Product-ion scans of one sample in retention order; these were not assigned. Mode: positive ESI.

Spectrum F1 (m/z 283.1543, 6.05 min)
163.1120:999 227.1281:950 135.1171:585 283.1535:494 145.1013:436 205.0864:414 177.0915:353 107.0857:330 121.1014:328 205.1228:323

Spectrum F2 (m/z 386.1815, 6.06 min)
351.1442:999 337.1286:638 291.1230:599 305.1385:570 369.1548:549 333.1335:512 323.1492:480 319.1180:468 273.1124:419 351.1815:418

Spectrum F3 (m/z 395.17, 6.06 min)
395.1709:999 377.1600:914 331.1552:859 317.1394:835 359.1491:823 271.1331:764 257.1175:605 299.1283:593 215.1072:582 285.1488:567

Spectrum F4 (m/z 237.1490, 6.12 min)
237.1487:999 159.1172:279 181.0862:140 219.1382:109 177.1276:107 163.0757:106 135.0806:83 121.0650:69 177.0913:67 131.0858:62

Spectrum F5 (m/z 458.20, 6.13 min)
423.1654:999 363.1447:876 345.1339:839 391.1381:824 409.1501:733 377.1620:603 405.1474:584 317.1387:580 285.1124:538 331.1177:507

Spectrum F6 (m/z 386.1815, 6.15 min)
351.1443:999 369.1551:694 291.1233:614 337.1285:601 323.1493:539 305.1385:495 319.1180:490 333.1703:441 351.1819:439 245.1177:431

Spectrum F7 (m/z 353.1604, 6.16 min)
353.1595:999 229.1227:709 335.1494:692 275.1284:648 215.1070:590 289.1438:550 173.0964:544 257.1181:493 201.1279:487 243.1383:476

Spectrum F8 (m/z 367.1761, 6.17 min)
367.1755:999 349.1653:837 303.1591:827 243.1388:809 331.1542:764 271.1333:749 229.1230:748 215.1072:709 289.1437:709 289.1076:620

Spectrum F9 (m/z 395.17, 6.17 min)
395.1710:999 377.1607:379 331.1549:326 317.1388:324 257.1170:303 299.1279:287 271.1332:279 215.1070:274 297.1842:273 229.1230:248

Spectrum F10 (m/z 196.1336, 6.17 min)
178.1230:999 196.1335:739 150.0916:105 164.1071:33 150.1279:32 122.0966:27 107.0856:26 105.0701:25 133.0648:22 152.1072:21

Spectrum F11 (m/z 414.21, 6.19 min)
379.1762:999 361.1653:796 333.1703:676 379.1381:645 301.1438:606 365.1235:591 319.1546:579 347.1501:550 397.1429:545 319.1180:507

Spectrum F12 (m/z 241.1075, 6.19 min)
163.0756:999 135.0805:541 167.0704:373 107.0856:270 191.0704:172 223.0968:126 139.0755:107 209.0811:55 147.0806:44 181.0861:28

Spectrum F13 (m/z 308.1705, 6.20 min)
101.0599:999 119.0705:915 87.0443:765 155.0705:415 173.0812:336 205.1075:319 187.0968:128 191.0920:50 105.0549:41 259.1183:39

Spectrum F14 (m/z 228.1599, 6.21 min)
147.1171:999 182.1543:759 165.1277:620 81.0702:410 123.1170:357 210.1492:273 105.0701:192 121.1013:186 119.0857:156 107.0857:130

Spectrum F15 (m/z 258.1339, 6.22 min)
163.0757:999 223.0970:624 167.0706:455 241.1074:379 191.0705:287 135.0806:278 209.0812:131 107.0857:95 227.0919:67 139.0756:54

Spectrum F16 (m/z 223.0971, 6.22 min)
163.0757:999 135.0807:877 107.0857:561 191.0706:103 163.1120:70 91.0544:70 205.1227:67 105.0701:66 147.0807:63 119.0857:60

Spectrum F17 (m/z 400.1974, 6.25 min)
365.1597:999 319.1540:642 351.1443:595 333.1334:569 305.1381:568 347.1489:549 383.1725:538 287.1277:527 294.1133:520 337.1649:443

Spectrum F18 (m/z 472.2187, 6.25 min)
437.1846:999 359.1501:723 423.1713:718 345.1343:688 405.1585:688 419.1687:599 299.1280:597 377.1635:563 447.3481:563 327.1232:547

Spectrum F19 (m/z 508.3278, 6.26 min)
508.3295:999 490.3173:550 110.0967:525 472.3070:152 434.3269:104 194.9612:75 287.0091:73 93.0700:60 254.9829:48 99.0442:45

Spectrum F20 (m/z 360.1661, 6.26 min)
216.1237:999 85.0287:328 99.0443:320 87.0443:187 114.0552:84 88.0395:81 130.0501:68 311.1127:61 184.0971:57 265.1076:52

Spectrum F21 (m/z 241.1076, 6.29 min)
163.0758:999 135.0807:521 167.0707:367 107.0857:252 191.0706:178 223.0971:139 139.0756:104 181.0864:79 209.0814:77 223.1325:60

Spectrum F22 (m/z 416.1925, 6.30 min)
367.1393:999 321.1339:908 349.1288:828 381.1534:813 303.1230:697 335.1494:598 289.1074:554 102.0552:552 99.0443:538 275.1282:528

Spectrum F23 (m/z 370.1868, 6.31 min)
335.1493:999 353.1600:806 307.1543:602 317.1389:546 275.1282:526 321.1343:455 289.1438:450 303.1230:377 293.1385:359 335.1861:332

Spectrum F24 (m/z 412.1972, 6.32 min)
377.1596:999 395.1712:647 331.1543:553 349.1649:517 317.1386:500 359.1494:490 412.2004:437 363.1448:409 345.1338:350 299.1276:330

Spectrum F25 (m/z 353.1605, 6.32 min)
353.1592:999 275.1281:891 229.1228:840 215.1073:828 335.1499:780 289.1440:703 173.0965:696 307.1541:663 187.1120:643 257.1169:606

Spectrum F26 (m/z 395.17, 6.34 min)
395.1707:999 363.1539:893 271.1334:747 377.1582:647 317.1393:629 303.1281:582 331.1543:555 299.1283:514 229.1224:512 285.1490:509

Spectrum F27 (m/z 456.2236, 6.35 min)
99.0443:999 421.1959:775 421.1472:739 403.1777:658 361.1658:654 361.1274:616 407.1253:612 389.1665:540 343.1550:531 389.1154:528

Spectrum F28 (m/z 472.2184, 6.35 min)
437.1842:999 405.1570:814 359.1500:814 419.1669:768 377.1635:709 423.1715:699 387.1443:607 345.1348:600 317.1391:520 99.0442:503

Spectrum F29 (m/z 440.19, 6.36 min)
405.1470:999 405.1925:895 387.1841:751 345.1339:701 391.1364:665 423.1574:635 377.1579:580 363.1447:558 359.1874:552 299.1280:477

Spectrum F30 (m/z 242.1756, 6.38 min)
161.1327:999 179.1433:606 189.1276:397 207.1383:300 95.0857:283 171.1171:246 242.1740:239 119.0857:196 133.1013:183 81.0701:172

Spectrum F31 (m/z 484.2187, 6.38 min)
449.1794:999 389.1634:860 435.1670:777 371.1488:760 431.1642:657 403.1770:602 447.3466:600 311.1278:561 283.1331:552 399.1451:519

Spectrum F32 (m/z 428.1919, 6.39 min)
393.1541:999 379.1371:760 333.1334:734 361.1282:603 347.1493:591 365.1598:583 315.1227:560 273.1128:546 411.1619:516 393.1935:514

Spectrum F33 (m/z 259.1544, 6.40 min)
125.0963:999 97.1014:683 259.1543:435 189.1125:409 203.1281:382 107.0857:278 135.0806:195 83.0858:168 153.0913:167 171.1019:118

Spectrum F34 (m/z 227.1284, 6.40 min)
149.0964:999 195.1019:875 167.1070:845 151.1120:751 121.1014:728 177.0913:500 213.1125:443 111.0443:396 83.0494:361 227.1282:347

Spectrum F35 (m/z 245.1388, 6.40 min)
167.1068:999 125.0962:777 195.1018:739 189.1123:636 97.1013:626 121.1013:580 213.1124:510 245.1373:486 83.0493:437 227.1273:423

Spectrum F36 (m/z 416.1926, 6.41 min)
321.1335:999 381.1513:965 367.1390:881 349.1283:819 261.1124:651 353.1590:593 289.1074:580 303.1227:562 335.1492:507 243.1017:503

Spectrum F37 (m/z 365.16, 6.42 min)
365.1589:999 144.0657:720 347.1494:478 267.1777:417 347.1863:416 241.1228:405 301.1434:390 287.1280:387 301.1798:366 145.0686:344

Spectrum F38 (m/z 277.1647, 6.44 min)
125.0963:999 97.1013:640 203.1276:563 259.1548:340 107.0857:328 189.1124:320 135.0806:260 227.1279:250 153.0914:206 231.1376:167

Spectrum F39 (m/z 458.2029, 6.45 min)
391.1389:999 409.1485:992 345.1333:925 363.1441:894 423.1609:870 303.1229:720 331.1176:710 377.1604:652 285.1125:639 317.1384:615

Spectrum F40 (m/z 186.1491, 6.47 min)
186.1491:999 98.0602:643 88.1122:252 130.0864:180 126.1279:153 101.0598:112 84.0446:69 154.1227:28 86.0602:19 100.0757:17

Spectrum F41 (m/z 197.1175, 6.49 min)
137.0963:999 109.0650:771 165.0914:700 81.0702:562 109.1014:460 197.1171:433 137.0600:397 179.1069:313 119.0858:302 123.0806:221

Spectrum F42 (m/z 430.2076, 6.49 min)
363.1446:999 335.1496:977 395.1718:964 317.1383:930 381.1578:819 349.1655:726 377.1593:698 321.1340:662 275.1277:597 303.1227:597

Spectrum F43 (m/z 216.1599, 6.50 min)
184.1334:999 121.1013:409 139.1119:358 138.1279:134 149.0963:116 156.1386:97 81.0701:87 93.0700:86 97.1013:67 166.1228:61

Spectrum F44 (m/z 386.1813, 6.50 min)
351.1437:999 337.1281:990 291.1228:920 319.1176:819 369.1547:749 323.1490:667 263.1278:573 305.1382:564 231.1022:553 351.1815:535

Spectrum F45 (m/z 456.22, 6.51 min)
421.1931:999 343.1547:734 403.1758:659 407.1331:624 407.1804:574 421.1453:566 361.1665:564 361.1276:550 329.1385:523 389.1651:511

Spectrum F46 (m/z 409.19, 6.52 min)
409.1888:999 391.1758:891 313.1436:884 345.1697:759 359.1500:750 271.1329:744 331.1548:740 373.1621:728 119.0856:682 107.0858:680

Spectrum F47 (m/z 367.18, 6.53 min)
125.0962:999 107.0857:987 349.1662:755 367.1767:753 303.1604:586 243.1381:578 289.1443:554 264.9718:554 229.1226:532 331.1548:504

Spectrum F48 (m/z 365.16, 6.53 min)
365.1591:999 347.1491:476 287.1281:423 347.1861:411 329.1750:387 273.1129:374 259.1326:357 245.1167:357 227.1076:350 301.1440:339

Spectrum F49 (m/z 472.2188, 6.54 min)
437.1841:999 405.1578:923 377.1621:788 423.1709:772 359.1489:716 299.1273:701 345.1341:579 327.1229:577 387.1422:545 317.1387:502

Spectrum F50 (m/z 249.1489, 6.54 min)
249.1487:999 109.0286:585 231.1382:187 140.0789:122 175.0756:111 189.0912:100 172.1051:75 161.0962:74 189.0547:67 151.0756:67

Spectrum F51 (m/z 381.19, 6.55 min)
381.1910:999 363.1814:832 243.1016:700 215.1075:686 303.1228:634 345.1708:605 229.1232:565 201.0913:514 275.1284:513 285.1490:504

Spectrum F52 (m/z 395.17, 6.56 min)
395.1698:999 317.1385:553 257.1176:490 299.1278:480 377.1565:426 331.1542:415 363.1447:387 345.1343:369 335.1499:368 271.1335:359

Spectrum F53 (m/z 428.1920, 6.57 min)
393.1537:999 379.1371:954 361.1280:849 333.1332:806 393.1926:781 365.1598:644 273.1126:609 351.1442:608 375.1834:599 315.1227:563

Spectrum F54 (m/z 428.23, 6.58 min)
393.1534:999 333.1334:978 379.1373:903 361.1282:799 411.1609:673 393.1933:659 365.1596:653 315.1591:602 273.1126:550 315.1223:528

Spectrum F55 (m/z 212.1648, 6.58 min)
212.1646:999 166.1593:853 149.1327:661 83.0858:352 93.0700:278 81.0701:262 107.0857:249 167.1433:204 121.1013:155 111.0806:134

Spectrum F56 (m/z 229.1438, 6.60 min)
109.1013:999 229.1436:428 173.1174:287 155.1067:126 119.0856:90 81.0701:68 137.0962:67 95.0856:59 103.0390:50 83.0857:48

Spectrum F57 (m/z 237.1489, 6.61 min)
237.1487:999 159.1171:234 181.0861:133 219.1383:112 163.0756:87 177.1271:83 135.0805:55 121.0649:55 205.1349:50 131.0857:49

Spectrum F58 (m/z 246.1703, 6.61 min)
154.1228:999 246.1701:480 109.1013:323 228.1597:271 229.1438:168 137.0963:107 172.1334:97 119.0857:71 136.1122:59 95.0856:53

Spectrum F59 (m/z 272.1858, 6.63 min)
241.1438:999 240.1595:520 167.1433:439 223.1332:378 111.0442:300 195.1384:263 127.0754:203 205.1225:188 81.0702:176 177.1276:155

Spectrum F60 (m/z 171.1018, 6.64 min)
139.0756:999 111.0806:634 89.0711:176 93.0701:94 83.0494:90 83.0857:57 97.0649:48 143.0860:32 95.0857:30 88.9529:25

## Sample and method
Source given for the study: environmental samples
Instrument: Q Exactive
Run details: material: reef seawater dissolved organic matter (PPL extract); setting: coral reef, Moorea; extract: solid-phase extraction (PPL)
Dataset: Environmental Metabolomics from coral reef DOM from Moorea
